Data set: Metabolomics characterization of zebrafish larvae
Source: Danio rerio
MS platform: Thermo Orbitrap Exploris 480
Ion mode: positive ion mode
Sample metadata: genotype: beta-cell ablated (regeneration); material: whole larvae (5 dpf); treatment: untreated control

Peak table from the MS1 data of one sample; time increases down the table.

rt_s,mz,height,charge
62,128.904,1.1e5,-
64,181.028,4.1e5,-
64,196.004,3.4e5,-
64,146.064,3.3e5,-
64,156.077,2.6e5,-
64,199.001,2.0e5,-
64,170.081,9.3e4,-
64,149.023,8.0e4,-
65,101.107,4.1e5,-
65,307.097,3.6e5,-
65,135.102,2.3e5,-
65,163.133,2.2e5,-
65,170.096,2.1e5,1
65,203.121,2.0e5,-
65,132.077,1.8e5,-
65,399.123,1.6e5,-
65,182.081,9.6e4,-
65,215.070,9.0e4,-
65,86.096,8.3e4,-
65,207.116,7.8e4,-
66,101.071,2.9e5,-
66,98.071,2.7e5,-
66,83.060,1.4e5,-
66,110.071,1.2e5,-
66,145.097,1.1e5,-
66,360.311,8.4e4,-
67,152.057,4.2e5,-
67,708.513,1.2e5,1
67,322.186,1.0e5,-
67,315.253,7.5e4,-
68,118.086,5.9e5,-
69,175.090,1.8e5,1
70,98.071,1.9e5,-
72,246.206,7.0e5,-
72,774.601,1.9e5,1
72,778.569,1.4e5,1
72,252.109,1.4e5,-
72,822.594,1.4e5,1
72,808.579,1.1e5,1
72,734.537,9.6e4,-
72,274.274,9.2e4,-
72,230.140,8.9e4,-
72,501.359,8.9e4,2
72,852.604,8.7e4,1
72,786.601,8.5e4,1
72,676.500,8.3e4,1
72,720.525,8.2e4,1
72,764.553,8.2e4,-
72,866.620,8.0e4,1
72,545.385,7.6e4,-
72,523.372,7.4e4,2
72,750.536,7.3e4,1
72,706.509,7.3e4,1
75,85.076,5.9e5,-
75,98.071,1.9e5,-
75,114.066,4.7e5,-
76,118.086,6.1e5,-
76,97.040,9.7e4,-
77,158.096,2.4e5,-
77,174.128,1.7e5,-
78,98.071,4.6e5,-
81,247.210,9.1e4,-
84,85.076,7.3e5,-
84,72.081,1.7e5,-
84,103.087,9.2e4,-
85,199.180,2.9e5,-
87,98.071,7.3e5,-
87,89.107,1.6e5,-
87,145.097,9.0e4,-
88,118.086,7.5e5,1
88,114.066,5.9e5,-
88,112.051,1.7e5,-
88,202.180,7.9e4,-
90,124.087,7.0e5,-
90,98.071,5.9e5,-
93,85.076,6.1e5,-
93,103.087,8.2e4,-
96,114.066,3.7e5,-
103,103.087,9.8e4,-
103,145.097,8.7e4,-
103,110.071,8.6e4,-
105,242.981,3.1e5,1
105,258.955,8.6e4,-
105,302.128,1.3e5,-
105,315.123,1.1e5,-
106,332.331,1.4e5,-
106,289.133,9.6e4,-
107,238.026,2.7e5,1
107,448.107,2.2e5,1
107,878.180,2.0e5,1
107,220.999,1.5e5,-
107,668.099,1.3e5,1
107,141.042,8.8e4,-
107,883.135,7.5e4,1
109,446.375,8.0e4,-
110,135.055,1.0e5,-
110,483.091,9.9e4,1
110,427.357,8.1e4,-
110,98.071,5.8e5,-
110,103.087,9.9e4,-
110,428.364,8.0e4,-
111,285.081,2.3e5,1
111,153.048,2.2e5,1
111,250.032,2.2e5,-
111,233.005,1.6e5,-
111,336.311,1.5e5,1
111,319.284,1.4e5,1
111,444.299,1.0e5,1
112,318.054,3.8e5,1
112,287.096,3.8e5,1
112,460.294,3.3e5,1
112,416.268,2.8e5,1
112,341.178,2.1e5,1
112,380.337,1.6e5,1
112,182.081,1.5e5,-
112,363.311,1.1e5,-
112,364.342,7.9e4,-
113,294.043,3.5e5,1
113,504.321,2.8e5,1
113,488.325,1.4e5,1
113,307.039,1.3e5,-
113,511.345,3.3e5,1
113,528.372,2.9e5,1
113,344.189,2.2e5,1
113,468.390,1.9e5,1
113,327.163,1.8e5,-
113,424.364,1.6e5,1
113,309.054,1.4e5,1
113,532.353,1.3e5,1
113,860.571,1.2e5,1
113,548.346,1.2e5,1
113,408.369,8.7e4,1
113,452.395,8.6e4,1
113,592.373,7.6e4,1
114,453.278,4.8e5,1
114,512.416,1.1e5,1
114,458.234,1.1e5,1
115,427.263,3.0e5,1
115,431.294,7.9e4,-
116,429.373,7.1e5,-
116,430.380,6.8e5,1
116,360.221,5.2e5,1
116,362.236,4.3e5,1
116,358.205,3.3e5,1
116,364.252,3.3e5,1
116,384.220,3.2e5,1
116,350.236,3.1e5,1
116,388.252,2.5e5,1
116,390.267,1.8e5,1
116,380.189,1.4e5,-
116,526.320,1.1e5,1
116,420.315,1.0e5,-
116,432.218,9.3e4,-
116,447.383,7.6e4,-
117,346.205,7.5e5,1
117,336.221,5.8e5,1
117,270.106,5.7e5,1
117,348.221,5.3e5,1
117,382.205,2.7e5,1
117,412.252,2.7e5,1
117,386.277,2.4e5,1
117,524.305,2.2e5,1
117,434.236,2.2e5,1
117,406.262,1.9e5,1
117,394.168,1.8e5,1
117,378.172,1.6e5,1
117,373.215,1.3e5,-
117,271.054,1.2e5,-
117,386.236,1.2e5,-
117,420.278,1.1e5,-
117,325.201,1.1e5,-
117,337.143,1.0e5,-
117,663.454,1.0e5,1
117,452.247,9.8e4,-
117,418.299,9.3e4,-
117,231.174,9.3e4,-
117,434.294,8.7e4,-
117,261.069,8.3e4,-
117,396.184,8.1e4,-
117,454.262,7.7e4,-
118,224.092,2.9e5,1
118,867.517,1.3e5,1
118,368.153,8.7e4,-
118,436.309,8.1e4,-
118,85.076,6.3e5,-
118,322.205,4.9e5,1
118,98.071,4.8e5,-
118,124.087,4.6e5,-
118,318.173,2.1e5,1
118,788.574,1.6e5,1
119,308.189,5.3e5,1
119,330.173,5.1e5,1
119,351.076,4.1e5,1
119,492.312,1.3e5,1
119,392.247,1.3e5,1
119,460.237,9.2e4,-
119,849.507,8.4e4,1
119,344.153,7.8e4,-
120,306.173,3.8e5,1
120,456.242,3.1e5,1
120,454.226,2.5e5,1
120,426.230,2.4e5,1
120,408.220,1.9e5,1
120,271.119,1.1e5,-
120,330.137,1.0e5,-
120,408.277,7.5e4,-
120,381.170,1.4e5,1
120,304.158,1.3e5,1
120,814.587,1.1e5,1
120,400.215,1.1e5,-
120,358.186,1.1e5,-
120,402.195,8.4e4,-
120,428.247,8.2e4,-
120,363.159,7.2e4,-
121,282.137,3.7e5,1
121,294.173,2.6e5,1
121,292.158,1.7e5,-
121,454.389,1.4e5,1
121,401.342,1.3e5,1
122,462.174,1.3e5,1
122,302.142,1.3e5,-
122,256.090,8.9e4,-
123,376.252,1.5e5,1
123,428.210,1.3e5,-
123,316.121,1.1e5,-
123,394.262,9.1e4,-
123,290.142,7.3e4,-
123,378.231,3.1e5,1
123,318.137,1.3e5,-
123,232.027,8.6e4,-
123,314.106,8.1e4,-
124,466.176,2.8e5,1
124,380.247,2.3e5,1
124,449.149,2.3e5,1
124,169.043,9.3e4,-
124,330.246,9.3e4,1
124,266.027,8.6e4,-
124,342.172,7.7e4,-
125,274.011,2.5e5,-
125,249.000,4.0e5,1
125,376.143,2.6e5,1
127,436.379,6.6e5,1
127,383.331,2.9e5,1
127,253.086,1.6e5,1
127,225.091,8.8e4,-
127,468.192,7.6e4,-
127,334.205,6.4e5,1
127,348.220,5.3e5,1
127,276.126,4.4e5,1
127,346.168,4.1e5,1
127,451.165,4.0e5,1
127,402.158,3.8e5,1
127,388.143,3.6e5,1
127,278.142,3.4e5,-
127,348.184,3.3e5,1
127,374.200,3.3e5,1
127,548.325,3.3e5,1
127,322.168,3.3e5,1
127,364.215,3.1e5,1
127,354.174,3.1e5,1
127,352.215,3.0e5,-
127,476.231,2.9e5,1
127,366.231,2.9e5,1
127,280.158,2.7e5,-
127,444.242,2.7e5,1
127,362.200,2.6e5,1
127,264.127,2.6e5,-
127,334.169,2.5e5,-
127,372.184,1.8e5,-
127,470.257,1.7e5,1
127,466.120,1.7e5,1
127,430.262,1.7e5,-
127,415.321,1.6e5,1
127,233.190,1.5e5,-
127,374.127,1.5e5,-
127,328.157,1.4e5,-
127,304.121,1.3e5,-
127,266.142,1.3e5,-
127,259.169,1.2e5,-
127,458.221,1.0e5,-
127,442.226,1.0e5,-
127,424.215,1.0e5,-
127,404.247,9.3e4,-
127,364.121,9.2e4,-
127,493.259,8.7e4,-
127,537.284,8.4e4,-
127,390.231,7.9e4,-
127,274.111,7.7e4,-
127,300.126,7.4e4,-
127,400.179,7.3e4,-
127,816.600,7.3e4,1
130,124.087,3.3e5,-
130,392.186,2.4e5,1
130,252.126,1.5e5,-
130,253.122,9.4e4,-
130,386.164,6.3e5,1
130,312.217,2.3e5,1
130,381.146,1.0e5,-
131,350.200,5.9e5,1
131,430.380,4.5e5,1
131,320.153,4.4e5,1
131,284.122,4.1e5,-
131,429.373,2.9e5,-
131,250.111,2.8e5,-
131,260.168,2.5e5,1
131,370.145,1.2e5,-
131,610.432,1.0e5,1
131,360.275,1.0e5,-
131,606.413,9.6e4,1
131,323.143,9.3e4,-
131,340.194,7.7e4,-
131,375.159,7.3e4,-
131,440.210,7.3e4,-
132,320.189,5.8e5,1
132,306.173,5.7e5,1
132,384.148,4.0e5,1
132,341.154,3.5e5,1
132,624.447,3.3e5,1
132,385.274,2.9e5,-
132,338.200,2.5e5,-
132,499.353,1.8e5,1
132,349.274,1.6e5,-
132,426.195,1.5e5,1
132,272.222,1.1e5,-
132,350.163,9.3e4,-
132,344.152,9.3e4,-
132,360.183,8.3e4,-
132,596.416,8.3e4,-
132,303.136,7.6e4,-
132,367.284,6.0e5,1
132,336.184,5.4e5,1
132,358.295,1.3e5,-
132,299.162,1.1e5,-
132,236.165,1.0e5,-
132,349.200,9.3e4,-
132,344.280,9.1e4,-
132,372.275,8.3e4,-
133,335.220,1.7e5,-
133,74.060,9.0e4,-
133,230.012,7.2e4,-
134,326.196,7.1e5,1
134,387.139,5.0e5,-
134,328.212,4.0e5,-
134,398.241,3.6e5,1
134,318.173,3.5e5,-
134,557.287,3.2e5,-
134,564.321,3.0e5,1
134,449.349,1.9e5,-
134,434.313,1.8e5,-
134,296.153,1.7e5,-
134,574.315,1.4e5,-
134,250.119,1.3e5,-
134,314.132,1.3e5,-
134,444.297,1.3e5,-
134,473.337,1.3e5,-
134,372.147,1.2e5,-
134,773.494,1.1e5,-
134,538.244,1.0e5,-
134,458.311,9.7e4,-
134,315.195,9.2e4,-
134,346.132,8.2e4,-
134,397.310,7.6e4,-
135,751.512,7.4e5,1
135,506.192,6.3e5,1
135,313.237,4.9e5,1
135,281.211,3.2e5,-
135,317.211,2.9e5,-
135,539.277,2.9e5,1
135,329.153,2.7e5,-
135,283.190,2.7e5,-
135,406.205,2.5e5,-
135,277.216,2.3e5,-
135,311.222,2.1e5,-
135,358.223,2.0e5,-
135,265.180,2.0e5,-
135,293.211,1.8e5,-
135,327.217,1.6e5,-
135,193.101,1.5e5,-
135,452.374,1.5e5,-
135,328.248,1.5e5,-
135,291.232,1.4e5,-
135,310.200,1.3e5,-
135,640.442,1.3e5,-
135,414.215,1.3e5,-
135,98.323,1.2e5,-
135,571.270,1.1e5,-
135,209.096,1.1e5,-
135,316.248,1.0e5,-
135,296.194,1.0e5,-
135,323.222,9.5e4,-
135,370.259,9.3e4,-
135,479.283,9.1e4,-
135,578.372,9.0e4,-
135,409.281,9.0e4,-
135,313.159,8.9e4,-
135,265.216,8.6e4,-
135,85.394,7.9e4,-
135,247.168,7.8e4,-
135,567.367,7.4e4,-
136,342.227,3.7e5,1
